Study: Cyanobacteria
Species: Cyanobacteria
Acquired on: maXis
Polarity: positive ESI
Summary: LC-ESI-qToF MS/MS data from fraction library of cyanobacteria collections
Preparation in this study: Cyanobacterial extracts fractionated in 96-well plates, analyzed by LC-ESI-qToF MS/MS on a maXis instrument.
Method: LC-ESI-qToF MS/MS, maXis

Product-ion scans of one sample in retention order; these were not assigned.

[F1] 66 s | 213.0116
97.995 11
100.076 5
106.998 18
116.005 10
125.013 6
137.001 37
137.026 8
137.999 9
146.006 100
176.009 37

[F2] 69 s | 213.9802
107.000 43
116.004 35
134.981 9
135.055 13
137.001 88
137.998 13
138.995 13
146.007 100
147.005 21
176.008 32

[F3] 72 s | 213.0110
97.993 12
106.999 24
116.004 33
134.977 7
135.052 9
137.001 73
138.000 12
146.007 100
147.005 9
176.009 25

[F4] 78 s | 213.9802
97.994 16
106.999 51
116.005 23
117.000 15
134.980 14
137.001 100
137.999 30
146.006 89
176.010 35
177.008 16

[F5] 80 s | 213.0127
97.995 25
107.000 39
116.003 42
134.978 8
137.001 70
137.999 8
146.007 100
147.006 16
176.009 42
177.005 11

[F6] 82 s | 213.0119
89.979 6
97.994 13
106.999 28
116.005 26
117.004 9
137.001 73
146.007 100
147.008 5
176.008 36
177.010 5

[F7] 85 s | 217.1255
97.995 26
107.000 38
116.005 42
125.007 11
134.955 15
137.001 65
138.000 20
146.006 100
159.007 16
176.008 21

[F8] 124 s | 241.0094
80.999 7
113.019 8
113.099 8
162.974 100
163.976 7
180.984 49
181.992 12
185.937 8
198.996 14
203.963 12

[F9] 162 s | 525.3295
286.858 77
295.194 89
364.882 95
380.131 77
391.216 82
391.866 89
398.157 88
408.965 100
451.900 82
471.143 79

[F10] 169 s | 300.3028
140.142 100
162.971 33
180.981 38
235.162 46
238.984 38
240.994 37
241.987 37
257.245 48
263.729 53
264.230 52

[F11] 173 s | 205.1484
114.043 15
141.009 12
154.121 11
162.972 51
170.086 13
173.057 12
178.119 100
179.122 14
180.989 21
196.126 19

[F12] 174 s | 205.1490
123.091 10
134.977 11
155.038 9
156.098 8
162.972 23
165.101 9
178.119 100
178.153 9
180.983 23
196.128 12

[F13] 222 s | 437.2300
177.170 97
283.906 79
300.916 77
302.908 84
307.231 74
323.008 95
387.035 87
397.315 82
399.806 100
434.902 93

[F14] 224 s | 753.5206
173.070 25
198.979 25
301.176 25
390.043 28
437.189 100
438.204 67
600.077 28
600.779 28
627.223 27
692.807 27

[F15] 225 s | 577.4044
133.985 57
182.980 60
238.874 68
290.065 57
359.844 60
417.861 69
419.224 100
499.183 59
560.148 60
560.930 57

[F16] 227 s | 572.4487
133.086 39
155.091 24
185.154 100
407.208 24
419.231 27
437.196 82
438.202 44
453.902 26
540.558 26
555.372 74

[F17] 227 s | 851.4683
437.194 100
438.196 33
439.195 11

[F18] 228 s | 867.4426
263.126 2
437.189 3
453.167 100
454.170 28
455.168 14
455.230 2
456.172 3
825.181 2

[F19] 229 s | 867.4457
165.888 5
172.124 5
358.749 5
393.074 7
437.192 11
453.165 100
454.166 30
455.160 17
775.162 5
810.013 5

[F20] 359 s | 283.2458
113.096 49
121.105 54
123.048 57
125.125 79
155.112 68
172.055 100
199.944 55
219.950 50
245.083 53
251.123 53

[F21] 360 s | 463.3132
133.087 100
158.960 74
177.113 71
226.118 71
229.889 77
299.257 81
327.941 74
367.331 77
438.769 77
452.290 74

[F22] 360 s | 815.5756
90.974 76
270.986 86
294.939 84
419.226 62
510.802 79
641.121 71
736.248 100
781.952 69
794.515 69
812.904 71

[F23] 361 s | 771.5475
271.160 87
288.916 79
302.072 73
362.932 100
515.241 87
574.697 73
584.800 76
602.954 75
704.882 86
769.376 81

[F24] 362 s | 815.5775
257.168 88
561.098 66
612.888 66
641.282 72
681.243 75
702.417 66
729.402 59
772.743 65
783.705 100
797.715 66

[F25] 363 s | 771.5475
161.829 56
165.014 65
168.934 59
417.765 63
439.164 62
566.891 85
569.101 62
621.306 61
724.895 62
768.534 100

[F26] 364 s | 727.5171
335.326 71
349.277 78
357.190 71
372.160 73
398.890 86
423.241 73
493.136 78
509.998 100
551.782 81
612.451 75

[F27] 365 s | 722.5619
254.124 53
335.125 63
411.292 53
437.306 57
594.255 54
601.797 100
670.402 53
674.814 56
676.355 69
716.584 53

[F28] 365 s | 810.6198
226.949 77
247.206 61
291.230 74
447.901 61
490.802 59
638.761 67
669.810 64
708.998 68
747.690 61
763.754 100

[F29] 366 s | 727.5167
288.920 73
413.279 76
419.177 100
461.220 81
523.944 74
596.857 84
605.717 74
641.334 83
705.040 83
725.505 96

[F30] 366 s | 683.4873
121.065 87
171.069 100
215.096 82
246.106 100
359.287 75
373.089 86
415.884 75
627.685 79
642.744 95
679.461 77

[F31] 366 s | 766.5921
131.047 81
158.966 81
291.239 94
402.023 81
408.407 78
430.921 85
493.883 89
584.266 98
663.054 100
700.377 81

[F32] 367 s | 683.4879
213.110 47
217.084 57
226.952 75
362.844 47
381.296 46
471.813 46
548.341 49
597.314 100
616.799 52
649.469 49

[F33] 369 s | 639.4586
154.070 69
171.067 86
199.095 100
213.110 71
226.956 92
229.108 73
303.145 71
331.192 65
359.229 87
565.806 70

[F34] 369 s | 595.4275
156.069 50
170.090 83
243.122 100
287.304 55
301.139 59
317.115 51
337.895 58
466.805 55
509.274 64
572.847 51

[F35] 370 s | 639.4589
175.137 31
199.090 28
200.100 35
246.125 28
258.034 29
301.134 43
361.245 36
533.332 29
553.302 100
571.829 28

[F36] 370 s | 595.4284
171.064 27
183.099 30
258.158 27
318.114 29
491.264 26
509.266 100
510.276 39
534.283 25
563.854 29
592.408 28

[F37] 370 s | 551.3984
155.079 42
277.212 46
287.152 42
301.140 44
331.174 76
414.911 48
416.972 40
426.238 52
465.252 58
487.830 100

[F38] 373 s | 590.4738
149.097 66
149.138 57
287.145 56
335.263 52
391.216 48
463.174 50
486.038 46
535.046 46
573.398 80
574.393 100

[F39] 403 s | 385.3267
100.073 100
173.053 98
178.945 96
214.018 72
297.188 74
320.218 87
341.193 89
348.994 100
383.159 70
383.326 72

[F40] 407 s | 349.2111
123.075 44
230.890 49
235.126 54
270.314 100
271.034 44
271.316 66
286.123 40
293.735 40
325.152 42
327.157 43

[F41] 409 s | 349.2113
124.117 64
218.170 67
270.337 79
274.923 69
282.908 74
289.214 69
306.889 67
315.191 80
326.054 76
347.226 100

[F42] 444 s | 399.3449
139.122 27
162.922 29
174.057 25
305.880 32
342.969 24
357.200 30
365.247 27
368.456 27
381.191 25
397.255 100

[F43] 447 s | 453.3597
128.954 32
177.118 34
193.091 35
253.157 29
351.141 31
351.861 35
371.152 39
373.868 35
451.223 28
451.300 100

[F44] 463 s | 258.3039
95.085 52
123.115 48
130.079 50
131.088 53
169.116 49
201.171 48
227.148 47
241.217 61
256.265 100
256.297 76

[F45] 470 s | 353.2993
175.069 56
178.187 62
212.107 69
251.176 59
288.928 86
308.112 62
310.320 56
331.305 56
338.346 100
349.181 58

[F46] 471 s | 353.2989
123.007 33
194.113 35
220.936 100
253.195 49
275.152 39
276.851 34
295.277 32
303.189 32
320.938 37
350.251 37

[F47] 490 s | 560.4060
149.023 38
220.938 39
288.925 69
310.282 38
364.244 47
371.836 42
379.278 39
424.898 100
517.812 42
524.157 42

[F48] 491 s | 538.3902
133.101 34
215.184 32
226.945 41
309.280 100
393.242 32
490.901 37
495.306 32
527.487 34
535.831 34
536.329 36

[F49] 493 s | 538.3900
196.086 42
309.277 75
310.286 57
394.212 45
395.734 42
502.306 100
502.821 41
504.822 47
518.830 42
536.631 69

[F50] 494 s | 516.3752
111.122 30
131.077 30
217.160 30
226.968 29
255.139 26
297.894 27
309.280 100
324.805 27
469.207 31
505.340 27

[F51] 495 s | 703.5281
226.952 100
243.947 51
379.276 86
430.935 76
480.816 50
483.289 48
621.786 48
638.257 57
672.443 77
680.447 48

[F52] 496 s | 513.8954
140.897 82
218.100 75
221.134 77
272.205 86
368.829 84
379.327 77
384.206 77
482.319 77
511.294 100
512.315 81

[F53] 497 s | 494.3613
200.961 50
240.115 48
252.166 44
288.919 74
309.281 100
310.336 43
310.830 66
424.896 49
454.978 43
491.806 95

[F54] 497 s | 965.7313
184.080 49
226.954 69
424.906 100
457.324 50
605.796 47
611.210 50
628.872 47
884.721 45
944.220 45
961.670 47

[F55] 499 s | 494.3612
188.149 65
210.154 65
227.002 100
247.296 66
288.987 89
401.896 59
470.211 60
479.342 60
483.927 73
491.416 68

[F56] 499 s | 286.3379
123.142 48
124.155 52
129.101 48
136.149 52
157.138 100
161.171 56
173.171 49
197.021 47
211.199 61
221.987 54

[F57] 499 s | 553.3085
194.973 41
203.154 41
220.995 34
276.212 48
282.949 36
288.990 50
419.277 100
438.288 34
486.966 38
518.443 41

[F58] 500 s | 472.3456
232.226 57
350.692 63
372.073 51
399.445 64
405.867 58
405.999 100
451.273 61
451.345 56
469.527 51
470.761 62

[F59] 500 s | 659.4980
201.178 92
304.322 92
439.384 88
453.351 78
553.499 88
555.083 96
556.509 92
616.469 86
629.194 100
654.472 96

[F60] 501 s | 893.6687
107.129 63
108.010 58
159.038 100
174.150 57
270.075 68
493.310 63
503.105 69
814.576 59
852.635 58
891.010 96

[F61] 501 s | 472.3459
152.120 91
258.225 100
271.100 69
322.025 72
340.353 88
349.215 88
428.362 72
455.945 72
455.983 71
469.496 78

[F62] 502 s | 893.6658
227.048 64
289.049 91
513.028 74
575.099 70
627.384 74
711.055 100
744.978 67
782.668 80
782.785 85
813.130 68

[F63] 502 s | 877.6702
149.123 84
227.055 87
306.312 75
448.163 100
688.591 75
718.087 86
740.157 80
785.148 77
787.592 82
811.003 100

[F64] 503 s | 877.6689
175.146 87
288.980 95
420.964 96
424.994 87
477.193 93
521.570 84
559.030 100
605.271 87
763.979 87
772.931 80

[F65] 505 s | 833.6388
158.963 83
288.919 81
294.931 78
424.942 93
510.290 75
544.900 85
566.839 83
628.842 100
731.778 75
766.796 83

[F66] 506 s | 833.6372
175.954 56
185.156 87
226.952 100
288.919 91
425.279 62
566.878 79
628.847 79
710.285 72
758.735 60
775.311 59

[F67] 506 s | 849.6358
185.152 100
186.154 95
226.953 95
243.134 93
268.176 82
442.306 85
488.891 100
663.265 87
736.874 87
801.022 89

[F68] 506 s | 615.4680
150.061 72
245.073 79
258.154 72
335.266 75
457.256 74
472.295 82
573.877 93
584.888 75
612.384 100
613.402 98

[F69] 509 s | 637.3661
226.953 27
239.044 21
337.025 84
393.085 90
469.120 41
525.175 52
526.187 22
581.241 100
581.294 28
582.241 34

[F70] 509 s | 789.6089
163.000 52
226.945 100
301.210 61
326.914 52
382.718 61
637.820 61
651.856 54
727.264 61
734.418 55
786.051 62

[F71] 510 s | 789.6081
158.084 69
226.953 100
288.923 68
472.753 58
485.728 61
498.937 61
507.278 85
616.978 61
785.560 61
786.543 58

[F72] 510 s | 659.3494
174.030 100
187.113 68
236.925 63
288.927 80
350.209 63
365.105 66
391.222 89
482.239 75
625.234 68
640.314 62

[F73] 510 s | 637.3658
163.018 17
226.950 17
337.022 37
338.020 16
362.924 21
393.084 74
430.914 19
469.122 26
581.234 100
582.238 27

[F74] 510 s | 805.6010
139.110 42
226.953 100
264.937 42
308.020 50
430.922 44
529.909 38
602.685 45
602.768 51
740.772 40
802.006 40

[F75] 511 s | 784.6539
177.117 19
185.152 100
200.949 14
288.925 26
294.939 13
309.275 13
310.283 17
317.240 27
756.538 14
783.152 16

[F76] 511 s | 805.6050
226.955 100
278.926 41
317.233 39
348.283 37
434.461 38
668.635 43
691.710 37
801.568 92
803.430 39
803.538 72

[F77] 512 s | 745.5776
200.954 70
228.945 65
263.130 64
288.922 62
293.167 68
301.185 100
346.277 62
427.176 69
463.245 64
580.387 65

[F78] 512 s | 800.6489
185.154 100
226.946 21
229.180 14
232.894 13
407.199 12
437.141 11
463.189 13
707.524 17
736.841 12
779.237 12

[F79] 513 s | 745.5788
113.067 85
221.137 80
273.184 90
275.141 95
288.059 78
577.849 100
588.758 92
631.844 85
742.577 87
743.510 83

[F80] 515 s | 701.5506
226.947 97
336.929 39
375.238 37
380.102 40
382.181 42
430.921 75
566.886 54
659.277 57
660.296 100
699.618 59

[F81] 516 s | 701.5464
218.918 36
226.946 97
388.250 36
430.909 100
489.565 40
633.842 38
659.289 60
660.289 39
664.429 44
676.484 38

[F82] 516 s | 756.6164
158.969 10
184.073 10
185.151 100
186.156 13
262.930 10
371.939 10
416.658 12
486.866 11
504.773 12
753.538 11

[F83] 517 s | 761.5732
147.003 23
161.121 24
185.150 61
226.950 100
447.894 23
449.348 24
628.871 28
713.769 31
758.549 68
758.586 37

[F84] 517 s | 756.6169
133.080 14
137.130 16
185.153 100
186.153 27
300.869 15
408.301 16
621.391 14
671.515 16
716.019 15
751.350 16

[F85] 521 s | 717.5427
201.006 53
246.105 54
369.338 78
441.882 62
498.893 100
560.343 73
658.855 56
663.808 58
714.396 56
715.469 91

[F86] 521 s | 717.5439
158.959 74
186.153 63
226.952 69
242.926 70
269.958 55
445.673 55
448.260 63
680.382 58
713.518 100
715.774 60

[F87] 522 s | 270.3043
97.059 59
149.136 81
158.965 100
175.117 63
202.989 71
217.123 57
228.130 71
252.970 67
265.330 57

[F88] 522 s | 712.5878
185.062 9
185.153 100
186.190 9
208.141 10
243.941 10
288.921 10
302.954 11
305.052 10
317.230 10
639.954 9

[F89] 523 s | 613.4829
117.054 64
169.119 64
270.990 72
287.142 91
331.168 67
426.279 80
505.302 88
611.311 72
611.380 100
611.454 84

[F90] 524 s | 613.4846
265.100 62
312.331 74
350.177 68
575.501 69
577.359 66
591.433 100
605.441 100
611.329 69
611.424 69
611.929 69

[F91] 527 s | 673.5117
158.973 54
226.950 100
291.151 58
319.218 54
404.927 55
612.599 61
613.629 65
669.474 60
670.503 55
671.404 58

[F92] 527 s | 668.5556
185.152 100
186.159 36
195.065 21
226.960 18
255.216 18
303.217 18
362.882 18
544.665 23
558.299 18
602.843 19

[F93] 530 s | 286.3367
95.085 15
126.946 11
220.177 11
220.934 42
226.960 16
231.064 14
233.116 13
257.251 12
268.296 18
284.292 100

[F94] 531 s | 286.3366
79.085 2
111.079 2
116.105 3
130.129 2
185.138 2
191.180 2
219.216 2
244.890 2
258.027 3
284.294 100

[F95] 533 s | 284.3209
97.102 78
121.106 85
133.110 100
149.133 93
184.111 81
199.812 70
210.190 78
220.171 73
233.171 88
249.247 73

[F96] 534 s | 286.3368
108.973 20
144.977 22
179.147 20
184.886 20
210.900 25
214.215 21
231.851 20
235.085 20
284.295 100
284.329 36

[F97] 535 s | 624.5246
185.153 100
186.158 57
230.939 32
292.268 32
319.204 32
352.892 35
398.903 36
420.925 34
471.291 60
577.797 32

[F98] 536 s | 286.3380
113.139 16
122.156 15
205.025 16
223.102 18
225.937 18
230.262 16
250.941 19
268.299 25
269.300 20
284.294 100

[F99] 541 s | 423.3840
105.070 97
177.115 62
288.921 100
323.237 65
336.167 64
352.709 71
377.234 68
408.361 74
420.337 64
421.174 65

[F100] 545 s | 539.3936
157.008 53
184.889 57
336.941 80
359.064 63
378.821 55
404.903 73
507.993 61
536.615 96
537.320 84
537.582 100

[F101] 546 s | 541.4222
236.041 41
383.235 60
441.019 44
508.006 53
538.596 70
538.666 46
539.025 43
539.342 100
539.382 45
539.661 50

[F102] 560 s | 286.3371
106.976 67
111.121 56
148.115 44
220.939 62
220.978 51
223.210 54
242.917 52
268.296 83
284.288 100
284.333 45

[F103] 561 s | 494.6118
145.099 25
221.132 25
226.951 100
242.276 37
288.921 37
330.233 31
356.911 26
381.319 34
413.420 31
456.382 26

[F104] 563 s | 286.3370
121.104 69
125.130 61
175.012 74
178.063 100
206.088 74
225.174 69
228.164 69
253.953 66
268.311 77
284.299 69

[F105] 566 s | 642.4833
226.951 100
235.140 73
238.951 61
262.911 55
277.139 57
284.185 57
335.295 60
501.675 55
604.881 67
640.938 58

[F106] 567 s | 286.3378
109.068 37
205.982 32
213.029 41
215.896 44
220.932 39
228.076 40
235.217 41
268.294 34
284.294 100
284.334 58

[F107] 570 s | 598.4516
166.089 69
226.950 100
231.896 67
258.021 60
337.763 58
412.938 62
430.913 90
562.349 54
596.038 83
598.458 65

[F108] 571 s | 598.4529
188.104 44
254.140 42
276.150 45
352.900 55
362.920 41
378.883 40
563.375 42
587.922 42
595.910 53
596.421 100

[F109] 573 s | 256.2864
124.828 77
139.153 96
149.135 77
158.965 94
215.894 79
216.890 100
229.214 87
233.047 92
235.898 94
251.934 96

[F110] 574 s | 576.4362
226.952 75
252.876 52
306.894 100
308.890 61
418.241 50
439.150 75
440.870 49
573.407 66
573.905 74
574.907 54

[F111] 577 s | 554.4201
221.142 49
226.952 61
232.128 50
264.959 56
288.933 47
352.892 43
543.887 100
551.320 44
551.381 73
552.899 49

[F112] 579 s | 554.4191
144.079 91
288.924 72
339.285 82
416.317 100
428.289 72
507.370 77
508.895 100
550.905 72
551.886 84
552.403 74

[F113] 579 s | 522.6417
189.042 65
218.926 74
226.950 100
252.871 99
270.312 81
320.867 88
420.125 66
458.334 65
465.510 69
520.583 74

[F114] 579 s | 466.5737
109.099 77
204.038 71
264.937 84
384.164 74
401.168 87
422.866 69
424.091 68
424.246 77
464.244 97
464.303 100

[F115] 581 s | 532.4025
135.054 45
226.952 74
362.926 100
485.230 46
521.366 83
527.385 50
527.962 44
529.383 84
529.884 70
530.387 50

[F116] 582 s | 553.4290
301.217 57
314.345 42
359.263 55
495.270 46
515.270 43
520.314 47
538.433 43
550.632 100
551.078 44
551.341 48

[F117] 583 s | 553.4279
250.091 68
272.192 83
274.112 62
302.236 100
381.162 62
427.934 62
511.302 65
519.292 82
550.918 94
551.626 66

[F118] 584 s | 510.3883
371.160 28
373.206 23
380.281 17
429.324 19
463.215 18
464.569 18
467.165 19
490.402 18
507.862 21
508.583 100
